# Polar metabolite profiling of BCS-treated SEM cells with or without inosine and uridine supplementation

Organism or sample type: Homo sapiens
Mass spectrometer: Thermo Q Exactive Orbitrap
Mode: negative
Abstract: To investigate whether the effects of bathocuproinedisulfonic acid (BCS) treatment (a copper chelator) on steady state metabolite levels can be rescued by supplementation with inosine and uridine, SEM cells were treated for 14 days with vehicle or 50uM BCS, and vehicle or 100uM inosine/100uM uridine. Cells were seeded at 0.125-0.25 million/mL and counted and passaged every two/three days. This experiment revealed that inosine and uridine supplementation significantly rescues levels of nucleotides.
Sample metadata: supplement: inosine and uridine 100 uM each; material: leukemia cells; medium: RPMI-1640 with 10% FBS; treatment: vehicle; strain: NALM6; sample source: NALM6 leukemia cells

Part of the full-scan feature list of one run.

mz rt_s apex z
141.022 7 4.0e4 -
143.917 7 3.0e4 -
161.047 7 2.8e4 -
207.167 9 2.9e4 -
219.176 11 3.3e5 -
170.029 11 3.2e4 -
380.862 11 3.0e4 -
125.902 12 6.0e4 -
124.005 12 4.0e4 -
132.931 12 3.4e4 -
274.880 12 2.7e4 -
235.943 12 2.7e4 -
309.101 13 3.1e4 -
173.083 13 2.7e4 -
149.098 13 2.7e4 -
163.114 15 4.2e5 1
249.977 15 3.3e4 -
132.058 16 9.4e4 -
134.037 16 5.4e4 -
346.872 17 3.4e4 -
94.984 19 3.1e4 -
92.027 19 2.9e4 -
128.037 25 9.3e5 -
141.022 25 4.0e4 -
177.093 25 2.9e4 -
212.166 25 2.8e4 -
269.101 25 2.8e4 -
322.005 28 3.1e4 -
106.042 29 3.5e5 -
107.037 29 6.5e4 -
129.021 30 6.4e5 -
327.309 30 4.5e4 -
143.036 31 3.2e4 -
128.037 32 1.0e6 -
84.951 32 3.1e4 -
530.465 36 4.5e4 -
139.011 36 2.9e4 -
105.990 38 2.8e4 -
870.591 40 2.8e4 -
120.058 41 3.2e4 -
297.917 41 2.9e4 -
111.058 41 2.7e4 -
141.022 42 4.0e4 -
333.019 42 3.0e4 -
180.031 46 3.2e4 -
145.088 47 2.7e4 -
141.022 48 5.1e4 -
163.063 48 4.8e4 -
152.048 48 3.7e4 -
124.053 48 3.4e4 -
82.041 48 3.2e4 -
744.956 49 2.7e4 -
396.970 50 8.9e4 -
365.975 50 2.7e4 -
94.984 55 2.9e4 -
257.240 55 2.7e4 -
438.966 55 2.7e4 -
112.989 58 1.2e5 -
227.185 60 2.9e4 -
130.089 60 2.8e4 -
241.145 61 2.7e4 -
210.973 62 2.8e4 -
171.001 64 3.1e4 -
173.047 65 3.0e4 -
170.981 65 2.9e4 -
309.101 65 2.9e4 -
129.021 66 5.8e5 -
323.169 66 3.1e4 -
73.017 66 2.9e4 -
139.011 66 2.8e4 -
89.024 67 4.3e5 -
794.558 67 3.5e4 -
159.068 68 3.2e4 -
97.041 68 2.7e4 -
219.042 68 2.7e4 -
128.037 70 9.0e5 -
529.462 70 9.2e4 -
214.146 70 4.0e4 -
149.037 70 2.8e4 -
185.119 71 4.1e4 -
190.037 71 3.0e4 -
132.058 72 9.9e4 -
148.053 72 7.3e4 -
163.063 72 6.8e4 -
121.053 72 6.3e4 -
134.037 72 6.0e4 -
136.053 72 5.7e4 -
120.058 72 4.1e4 -
187.062 72 3.8e4 -
168.083 72 2.9e4 -
237.077 74 3.1e4 -
179.996 76 2.9e4 -
127.041 76 2.9e4 -
322.004 76 2.8e4 -
108.005 77 3.2e4 -
173.083 77 2.9e4 -
163.016 77 2.8e4 -
112.989 78 1.4e5 -
141.022 78 4.7e4 -
380.906 78 2.9e4 -
